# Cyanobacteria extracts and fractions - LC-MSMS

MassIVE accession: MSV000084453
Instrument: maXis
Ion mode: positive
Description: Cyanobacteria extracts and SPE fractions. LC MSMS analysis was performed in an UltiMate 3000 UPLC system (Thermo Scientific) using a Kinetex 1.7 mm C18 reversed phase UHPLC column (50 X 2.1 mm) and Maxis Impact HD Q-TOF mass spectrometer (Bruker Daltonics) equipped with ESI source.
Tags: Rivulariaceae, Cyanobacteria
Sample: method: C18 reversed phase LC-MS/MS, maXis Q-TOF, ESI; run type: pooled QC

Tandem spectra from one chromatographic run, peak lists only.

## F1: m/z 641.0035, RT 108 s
(327.214 0.134) (341.199 0.143) (448.163 0.158) (463.922 0.130) (475.314 0.130) (521.409 0.196) (602.024 1.000) (603.034 0.160) (622.024 0.311) (640.994 0.514)

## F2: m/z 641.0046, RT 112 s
(587.454 0.126) (602.020 1.000) (603.024 0.160) (622.030 0.249) (639.139 0.132)

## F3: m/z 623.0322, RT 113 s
(331.944 0.104) (393.963 0.195) (413.970 0.106) (415.966 0.108) (455.984 0.165) (475.989 0.195) (477.985 0.314) (540.004 0.837) (558.015 0.277) (623.032 1.000)

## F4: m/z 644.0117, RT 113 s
(325.206 0.076) (339.179 0.063) (518.004 0.067) (540.003 0.128) (602.020 0.311) (604.035 0.051) (637.971 0.049) (644.011 1.000)

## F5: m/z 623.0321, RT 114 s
(331.944 0.101) (393.964 0.184) (413.970 0.128) (415.966 0.109) (455.983 0.171) (475.989 0.211) (477.985 0.305) (540.004 0.865) (558.015 0.294) (623.032 1.000)

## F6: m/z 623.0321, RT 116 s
(331.944 0.106) (393.963 0.204) (413.971 0.110) (415.966 0.121) (455.982 0.188) (475.990 0.211) (477.984 0.347) (540.004 0.905) (558.015 0.303) (623.032 1.000)

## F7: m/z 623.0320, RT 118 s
(393.964 0.186) (413.970 0.094) (415.966 0.112) (455.982 0.169) (475.989 0.181) (477.985 0.313) (540.003 0.858) (541.006 0.094) (558.015 0.278) (623.031 1.000)

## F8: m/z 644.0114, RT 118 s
(318.071 0.035) (526.915 0.034) (602.024 0.282) (604.020 0.040) (622.022 0.052) (640.989 0.034) (644.012 1.000)

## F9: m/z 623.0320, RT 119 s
(393.963 0.186) (413.970 0.105) (415.966 0.117) (455.983 0.156) (475.990 0.187) (477.986 0.334) (540.004 0.830) (541.007 0.092) (558.015 0.262) (623.032 1.000)

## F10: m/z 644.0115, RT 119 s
(325.207 0.093) (368.946 0.057) (386.912 0.075) (455.982 0.057) (538.019 0.096) (582.009 0.057) (602.028 0.388) (622.037 0.105) (639.977 0.062) (644.012 1.000)

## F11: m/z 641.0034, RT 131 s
(322.871 0.169) (325.206 0.221) (539.997 0.147) (602.022 1.000) (603.025 0.201)

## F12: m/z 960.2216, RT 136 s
(339.185 0.588) (340.190 0.094) (341.200 0.243) (342.203 0.090) (343.211 0.056) (357.189 0.101) (358.199 0.045) (622.028 0.086) (644.011 1.000) (645.009 0.126)

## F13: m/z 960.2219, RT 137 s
(338.090 0.042) (339.181 0.506) (340.191 0.136) (341.196 0.255) (342.201 0.079) (343.210 0.083) (357.193 0.113) (358.202 0.053) (644.010 1.000) (645.015 0.161)

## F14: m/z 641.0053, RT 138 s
(325.201 0.316) (327.220 0.231) (352.927 0.170) (463.882 0.190) (602.017 1.000) (603.022 0.198) (622.026 0.409)

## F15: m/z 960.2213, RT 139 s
(158.943 0.051) (339.185 0.570) (340.188 0.175) (341.198 0.367) (342.199 0.052) (357.191 0.047) (358.198 0.052) (622.035 0.090) (644.013 1.000) (645.022 0.156)

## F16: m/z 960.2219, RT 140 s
(337.162 0.040) (339.184 0.736) (340.189 0.089) (341.197 0.417) (342.200 0.043) (343.215 0.060) (357.193 0.091) (644.010 1.000) (645.013 0.178)

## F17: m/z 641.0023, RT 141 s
(237.799 0.111) (302.014 0.098) (325.202 0.105) (339.180 0.100) (486.878 0.100) (520.006 0.116) (602.023 1.000) (603.021 0.147) (640.997 0.178)

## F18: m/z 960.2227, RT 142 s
(158.944 0.072) (337.179 0.031) (339.184 0.704) (340.185 0.173) (341.198 0.352) (357.193 0.095) (620.774 0.044) (622.032 0.055) (644.014 1.000) (645.015 0.211)

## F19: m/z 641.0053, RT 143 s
(226.935 0.174) (325.201 0.210) (356.198 0.137) (540.008 0.178) (556.817 0.137) (602.017 1.000) (604.027 0.198)

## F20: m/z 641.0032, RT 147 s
(339.176 0.221) (438.860 0.214) (454.867 0.218) (455.999 0.303) (502.847 0.211) (540.007 0.312) (602.025 1.000) (622.027 0.309) (641.006 0.319)

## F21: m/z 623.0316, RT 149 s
(393.964 0.185) (413.970 0.112) (415.968 0.120) (455.982 0.157) (475.990 0.188) (477.984 0.293) (540.004 0.796) (541.005 0.099) (558.015 0.272) (623.033 1.000)

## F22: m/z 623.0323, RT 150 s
(331.945 0.097) (393.964 0.185) (413.970 0.121) (415.967 0.107) (455.983 0.166) (475.989 0.176) (477.986 0.325) (540.005 0.838) (558.014 0.272) (623.032 1.000)

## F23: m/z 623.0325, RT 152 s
(331.943 0.100) (393.964 0.203) (413.971 0.135) (415.967 0.118) (455.983 0.141) (475.989 0.175) (477.985 0.318) (540.004 0.817) (558.016 0.267) (623.032 1.000)

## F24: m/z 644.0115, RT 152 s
(325.206 0.055) (348.704 0.050) (602.022 0.440) (603.023 0.062) (622.027 0.055) (639.964 0.054) (644.012 1.000)

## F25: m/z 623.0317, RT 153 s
(331.943 0.099) (393.963 0.206) (413.971 0.123) (415.967 0.121) (455.982 0.183) (475.988 0.217) (477.985 0.325) (540.004 0.841) (558.015 0.287) (623.032 1.000)

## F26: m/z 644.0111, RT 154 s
(540.010 0.066) (602.025 0.334) (622.034 0.056) (637.955 0.053) (644.010 1.000)

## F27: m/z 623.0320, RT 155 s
(393.963 0.209) (413.970 0.116) (415.966 0.115) (455.983 0.160) (475.990 0.198) (477.985 0.314) (540.003 0.884) (541.008 0.107) (558.014 0.289) (623.032 1.000)

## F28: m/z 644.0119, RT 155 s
(158.944 0.058) (325.200 0.054) (327.221 0.096) (496.859 0.053) (538.009 0.056) (602.020 0.352) (622.024 0.052) (644.009 1.000)

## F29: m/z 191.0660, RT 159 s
(115.028 0.028) (152.038 0.038) (165.049 0.357) (166.052 0.025) (178.059 0.051) (189.051 0.639) (191.067 1.000)

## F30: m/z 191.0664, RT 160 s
(115.029 0.018) (132.903 0.028) (152.040 0.015) (165.049 0.334) (166.053 0.032) (176.042 0.020) (178.058 0.082) (189.050 0.479) (191.066 1.000)

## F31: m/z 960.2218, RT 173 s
(339.182 0.674) (340.189 0.178) (341.200 0.319) (342.201 0.075) (357.199 0.108) (358.204 0.044) (572.849 0.042) (622.030 0.088) (644.011 1.000) (645.017 0.088)

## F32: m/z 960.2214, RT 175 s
(337.164 0.092) (339.185 0.459) (340.187 0.202) (341.203 0.225) (342.203 0.116) (343.218 0.040) (357.196 0.096) (643.888 0.042) (644.011 1.000) (645.013 0.230)

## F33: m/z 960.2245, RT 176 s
(158.939 0.046) (339.185 0.491) (340.187 0.185) (341.198 0.309) (342.202 0.096) (343.215 0.059) (357.193 0.092) (644.008 1.000) (645.016 0.283) (646.015 0.056)

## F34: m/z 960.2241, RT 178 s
(158.941 0.052) (337.169 0.066) (339.184 0.653) (340.188 0.236) (341.200 0.320) (342.195 0.053) (357.199 0.108) (644.011 1.000) (645.014 0.157) (646.020 0.053)

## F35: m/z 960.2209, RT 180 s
(339.183 0.715) (340.185 0.179) (341.199 0.410) (342.194 0.079) (343.178 0.061) (343.209 0.077) (357.195 0.147) (622.034 0.101) (644.010 1.000) (645.017 0.142)

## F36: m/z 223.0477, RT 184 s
(74.995 0.088) (84.929 0.159) (115.980 0.074) (169.013 0.070) (189.003 0.085) (190.982 1.000) (207.015 0.437) (208.995 0.709) (209.995 0.169) (210.993 0.132)

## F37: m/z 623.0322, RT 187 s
(393.964 0.179) (413.972 0.127) (415.966 0.129) (455.984 0.148) (475.988 0.171) (477.986 0.302) (540.004 0.829) (541.006 0.084) (558.016 0.245) (623.032 1.000)

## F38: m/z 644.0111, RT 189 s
(140.048 0.052) (435.867 0.050) (510.930 0.059) (562.004 0.048) (602.019 0.237) (644.015 1.000)

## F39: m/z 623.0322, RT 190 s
(331.944 0.117) (393.963 0.188) (413.970 0.121) (415.967 0.131) (455.983 0.159) (475.990 0.187) (477.985 0.330) (540.004 0.851) (558.015 0.258) (623.031 1.000)

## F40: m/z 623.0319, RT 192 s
(331.944 0.103) (393.963 0.183) (413.970 0.120) (415.966 0.113) (455.983 0.156) (475.990 0.194) (477.984 0.322) (540.004 0.797) (558.015 0.264) (623.032 1.000)

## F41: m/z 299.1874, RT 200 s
(107.059 0.124) (119.061 0.093) (145.077 0.098) (158.910 0.120) (161.075 0.142) (184.089 0.084) (212.091 0.252) (268.083 1.000) (269.085 0.248) (286.094 0.135)

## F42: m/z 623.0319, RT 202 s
(322.094 1.000) (323.098 0.177) (393.964 0.068) (415.967 0.046) (455.983 0.065) (475.988 0.067) (477.985 0.128) (540.004 0.325) (558.015 0.107) (623.032 0.407)

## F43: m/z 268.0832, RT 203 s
(156.057 0.023) (184.092 0.679) (185.097 0.093) (196.090 0.036) (212.089 0.607) (213.092 0.078) (268.083 1.000)

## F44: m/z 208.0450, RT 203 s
(70.951 0.448) (84.930 1.000) (105.043 0.225) (115.980 0.244) (151.056 0.175) (155.067 0.178) (176.958 0.273) (184.093 0.581)

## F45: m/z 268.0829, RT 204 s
(114.890 0.065) (125.070 0.061) (130.975 0.078) (184.093 0.467) (185.093 0.099) (212.088 0.493) (213.097 0.109) (214.898 0.082) (240.088 0.062) (268.084 1.000)

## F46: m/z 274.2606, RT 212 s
(70.034 0.039) (84.930 0.045) (88.048 0.099) (99.959 0.098) (102.063 0.086) (106.059 0.079) (140.896 0.041) (158.906 0.075) (256.249 0.260) (274.262 1.000)

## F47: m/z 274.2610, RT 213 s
(71.055 0.023) (84.931 0.070) (88.046 0.095) (102.063 0.072) (106.060 0.061) (188.951 0.024) (230.234 0.024) (256.250 0.161) (257.249 0.037) (274.261 1.000)

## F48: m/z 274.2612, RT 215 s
(70.034 0.065) (84.930 0.059) (88.045 0.076) (99.960 0.062) (102.065 0.030) (106.060 0.098) (158.906 0.028) (256.250 0.151) (257.252 0.040) (274.260 1.000)

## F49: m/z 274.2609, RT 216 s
(84.929 0.038) (88.046 0.067) (99.959 0.133) (106.059 0.086) (152.923 0.051) (230.232 0.056) (230.941 0.045) (256.249 0.197) (257.255 0.039) (274.261 1.000)

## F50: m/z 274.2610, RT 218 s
(84.930 0.042) (88.045 0.053) (99.959 0.077) (106.059 0.129) (132.904 0.030) (176.919 0.034) (230.233 0.034) (256.250 0.131) (257.254 0.041) (274.261 1.000)

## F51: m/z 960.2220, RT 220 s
(226.931 0.041) (339.020 0.041) (339.182 0.546) (340.190 0.067) (341.199 0.317) (342.206 0.119) (357.189 0.089) (373.918 0.045) (644.012 1.000) (645.016 0.129)

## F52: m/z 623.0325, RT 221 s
(331.944 0.107) (393.963 0.191) (413.971 0.126) (415.966 0.132) (455.982 0.170) (475.990 0.216) (477.985 0.334) (540.004 0.867) (558.016 0.272) (623.032 1.000)

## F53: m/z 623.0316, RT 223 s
(331.944 0.097) (393.963 0.188) (413.971 0.130) (415.966 0.109) (455.983 0.143) (475.988 0.183) (477.986 0.317) (540.004 0.803) (558.015 0.249) (623.031 1.000)

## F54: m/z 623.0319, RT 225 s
(331.944 0.089) (393.964 0.155) (413.970 0.102) (455.983 0.144) (475.989 0.174) (477.985 0.289) (540.004 0.761) (541.006 0.087) (558.015 0.244) (623.032 1.000)

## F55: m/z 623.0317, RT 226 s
(331.944 0.092) (393.964 0.166) (413.970 0.108) (415.966 0.104) (455.981 0.147) (475.990 0.171) (477.986 0.303) (540.004 0.812) (558.016 0.249) (623.032 1.000)

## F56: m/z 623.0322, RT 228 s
(331.944 0.121) (393.964 0.209) (413.971 0.130) (415.966 0.118) (455.982 0.156) (475.989 0.212) (477.985 0.368) (540.004 0.888) (558.016 0.282) (623.032 1.000)

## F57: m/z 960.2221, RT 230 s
(339.182 0.437) (340.183 0.191) (341.200 0.212) (342.203 0.066) (343.209 0.077) (357.193 0.093) (622.043 0.079) (644.011 1.000) (645.014 0.177) (780.852 0.050)

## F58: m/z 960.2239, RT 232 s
(336.109 0.810) (337.114 0.348) (339.183 0.476) (340.185 0.103) (341.197 0.351) (342.203 0.064) (357.191 0.112) (622.019 0.062) (644.011 1.000) (645.013 0.177)

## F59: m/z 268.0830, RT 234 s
(156.059 0.018) (184.093 0.588) (185.096 0.075) (196.094 0.028) (212.090 0.510) (213.093 0.070) (240.087 0.019) (268.083 1.000)

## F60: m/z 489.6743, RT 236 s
(268.083 0.077) (314.076 0.112) (319.085 0.064) (328.092 0.300) (329.095 0.033) (333.103 0.302) (342.108 1.000) (343.111 0.099) (489.674 0.111)

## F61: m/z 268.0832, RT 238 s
(156.059 0.018) (184.093 0.540) (185.095 0.075) (196.094 0.035) (212.090 0.523) (213.093 0.076) (268.083 1.000)

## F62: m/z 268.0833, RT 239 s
(156.058 0.025) (184.093 0.662) (185.097 0.062) (196.093 0.045) (212.090 0.461) (213.093 0.066) (268.083 1.000)

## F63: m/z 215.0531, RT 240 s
(84.930 0.900) (84.968 0.173) (98.958 0.137) (148.988 0.176) (152.988 0.147) (158.907 0.151) (184.093 0.649) (185.097 0.176) (212.088 1.000)

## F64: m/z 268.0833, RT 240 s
(130.977 0.024) (156.057 0.029) (184.093 0.591) (185.095 0.052) (186.204 0.023) (196.093 0.039) (212.090 0.513) (213.093 0.113) (214.104 0.027) (268.083 1.000)

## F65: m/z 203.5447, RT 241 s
(84.931 1.000) (97.963 0.386) (162.904 0.381) (184.094 0.401)

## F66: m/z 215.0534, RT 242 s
(84.931 1.000) (84.965 0.217) (97.963 0.197) (102.977 0.357) (140.893 0.267) (158.906 0.402) (176.919 0.389) (184.092 0.234) (212.089 0.427) (213.093 0.197)

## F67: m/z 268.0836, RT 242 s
(156.061 0.028) (168.064 0.040) (184.093 0.631) (185.095 0.075) (188.897 0.031) (212.089 0.497) (213.091 0.067) (226.235 0.052) (240.089 0.036) (268.083 1.000)

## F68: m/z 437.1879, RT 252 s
(188.900 0.068) (251.868 0.048) (268.884 0.053) (303.112 0.104) (377.069 0.045) (398.084 0.064) (437.188 1.000)

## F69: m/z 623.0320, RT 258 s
(331.943 0.092) (393.963 0.153) (413.970 0.113) (415.964 0.099) (455.982 0.157) (475.990 0.168) (477.985 0.293) (540.003 0.807) (558.017 0.255) (623.032 1.000)

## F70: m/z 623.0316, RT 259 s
(393.964 0.185) (413.971 0.106) (415.967 0.123) (455.981 0.159) (475.990 0.167) (477.985 0.326) (540.004 0.815) (541.007 0.091) (558.014 0.285) (623.032 1.000)

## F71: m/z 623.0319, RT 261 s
(393.963 0.199) (413.970 0.130) (415.966 0.125) (455.981 0.171) (475.990 0.211) (477.985 0.357) (540.004 0.930) (541.007 0.112) (558.015 0.316) (623.031 1.000)

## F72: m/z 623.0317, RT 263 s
(393.963 0.170) (413.971 0.121) (415.966 0.119) (455.982 0.140) (475.989 0.175) (477.985 0.341) (540.004 0.863) (541.007 0.104) (558.015 0.279) (623.031 1.000)

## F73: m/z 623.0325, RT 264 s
(331.944 0.086) (393.964 0.183) (413.971 0.112) (415.966 0.108) (455.983 0.172) (475.989 0.166) (477.986 0.313) (540.004 0.881) (558.015 0.238) (623.031 1.000)

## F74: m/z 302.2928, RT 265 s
(88.047 0.040) (102.063 0.033) (106.058 0.026) (130.977 0.039) (147.062 0.027) (175.092 0.036) (258.264 0.024) (284.282 0.125) (285.284 0.051) (302.294 1.000)

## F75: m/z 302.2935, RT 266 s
(88.046 0.111) (106.060 0.124) (148.989 0.045) (150.985 0.108) (157.081 0.046) (165.961 0.048) (183.090 0.059) (284.281 0.273) (285.288 0.067) (302.293 1.000)

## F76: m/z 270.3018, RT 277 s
(100.085 0.012) (102.099 0.028) (114.890 0.012) (152.959 0.010) (184.091 0.010) (184.189 0.024) (186.203 0.269) (187.208 0.037) (188.894 0.014) (270.302 1.000)

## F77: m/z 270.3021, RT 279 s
(100.085 0.012) (102.099 0.026) (184.187 0.018) (186.202 0.354) (187.204 0.061) (270.302 1.000)

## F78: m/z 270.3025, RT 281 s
(97.965 0.013) (102.099 0.019) (184.187 0.037) (186.202 0.336) (187.205 0.040) (188.210 0.013) (270.302 1.000)

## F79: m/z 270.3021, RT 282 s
(84.931 0.020) (102.099 0.031) (132.905 0.025) (144.909 0.016) (158.169 0.016) (176.086 0.015) (184.186 0.038) (186.202 0.252) (187.205 0.047) (270.302 1.000)

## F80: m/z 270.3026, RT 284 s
(84.929 0.042) (149.107 0.033) (186.202 0.296) (187.203 0.054) (188.901 0.044) (196.927 0.021) (226.234 0.027) (270.302 1.000)

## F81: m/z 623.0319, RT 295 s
(393.963 0.187) (413.970 0.133) (415.967 0.120) (455.982 0.160) (475.990 0.164) (477.985 0.317) (540.004 0.843) (541.007 0.090) (558.014 0.275) (623.032 1.000)

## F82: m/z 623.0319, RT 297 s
(393.963 0.159) (413.970 0.107) (415.966 0.124) (455.982 0.156) (475.990 0.181) (477.986 0.278) (540.004 0.773) (541.008 0.091) (558.016 0.267) (623.032 1.000)

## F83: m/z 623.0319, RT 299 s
(393.964 0.200) (413.970 0.116) (415.967 0.109) (455.983 0.157) (475.990 0.188) (477.986 0.339) (540.004 0.827) (541.007 0.108) (558.015 0.289) (623.033 1.000)

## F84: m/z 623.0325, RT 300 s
(393.963 0.175) (413.971 0.127) (415.968 0.131) (455.983 0.162) (475.990 0.178) (477.986 0.361) (540.004 0.909) (541.006 0.095) (558.016 0.276) (623.032 1.000)

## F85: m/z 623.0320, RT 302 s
(331.945 0.093) (393.964 0.198) (413.971 0.110) (415.965 0.102) (455.983 0.169) (475.989 0.185) (477.986 0.320) (540.004 0.861) (558.014 0.294) (623.032 1.000)

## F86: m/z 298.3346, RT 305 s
(84.932 0.103) (102.101 0.109) (133.080 0.064) (138.986 0.062) (176.919 0.072) (183.095 0.074) (186.203 0.406) (214.233 0.064) (254.272 0.121) (298.334 1.000)

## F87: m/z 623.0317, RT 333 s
(393.964 0.191) (413.969 0.103) (415.967 0.134) (455.982 0.141) (475.989 0.189) (477.986 0.320) (540.004 0.865) (541.006 0.100) (558.015 0.281) (623.032 1.000)

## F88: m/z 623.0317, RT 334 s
(331.945 0.090) (393.962 0.185) (413.970 0.117) (415.965 0.112) (455.982 0.196) (475.990 0.183) (477.985 0.321) (540.004 0.849) (558.015 0.268) (623.032 1.000)

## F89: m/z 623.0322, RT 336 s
(331.944 0.086) (393.963 0.166) (413.970 0.127) (415.965 0.097) (455.983 0.152) (475.990 0.216) (477.985 0.304) (540.004 0.776) (558.015 0.274) (623.032 1.000)

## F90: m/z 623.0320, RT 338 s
(393.964 0.202) (413.971 0.121) (415.967 0.122) (455.984 0.184) (475.989 0.200) (477.986 0.356) (540.004 0.876) (541.007 0.115) (558.015 0.283) (623.032 1.000)

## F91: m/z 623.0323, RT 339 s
(331.944 0.093) (393.964 0.189) (413.971 0.104) (415.966 0.099) (455.982 0.131) (475.990 0.171) (477.985 0.266) (540.004 0.786) (558.015 0.257) (623.032 1.000)

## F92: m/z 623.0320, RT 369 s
(393.963 0.179) (413.971 0.126) (415.965 0.114) (455.983 0.155) (475.990 0.187) (477.986 0.308) (540.004 0.854) (541.008 0.102) (558.015 0.307) (623.032 1.000)

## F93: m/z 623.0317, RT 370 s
(331.944 0.099) (393.962 0.186) (413.970 0.121) (415.966 0.119) (455.982 0.158) (475.989 0.186) (477.985 0.333) (540.004 0.880) (558.015 0.288) (623.032 1.000)

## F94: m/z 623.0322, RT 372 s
(331.944 0.098) (393.964 0.186) (413.970 0.118) (415.966 0.131) (455.982 0.164) (475.989 0.207) (477.986 0.320) (540.004 0.865) (558.015 0.285) (623.032 1.000)

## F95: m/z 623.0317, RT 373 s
(393.963 0.186) (413.970 0.133) (415.966 0.097) (455.981 0.162) (475.990 0.192) (477.985 0.315) (540.003 0.839) (541.006 0.103) (558.014 0.260) (623.032 1.000)

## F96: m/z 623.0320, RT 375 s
(393.963 0.168) (413.970 0.099) (415.966 0.106) (455.983 0.155) (475.990 0.150) (477.985 0.292) (540.003 0.772) (541.006 0.083) (558.015 0.252) (623.032 1.000)

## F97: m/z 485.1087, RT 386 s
(282.895 0.031) (485.108 1.000)

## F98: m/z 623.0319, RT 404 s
(393.963 0.187) (413.970 0.109) (415.965 0.118) (455.982 0.155) (475.988 0.178) (477.986 0.290) (540.004 0.872) (541.007 0.097) (558.014 0.282) (623.032 1.000)

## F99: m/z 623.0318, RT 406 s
(393.964 0.155) (413.970 0.123) (415.967 0.111) (455.982 0.163) (475.989 0.198) (477.985 0.319) (540.004 0.904) (541.006 0.103) (558.014 0.305) (623.031 1.000)

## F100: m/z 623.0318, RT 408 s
(393.964 0.189) (413.971 0.122) (415.966 0.118) (455.984 0.184) (475.990 0.192) (477.985 0.323) (540.004 0.859) (541.006 0.098) (558.016 0.300) (623.032 1.000)
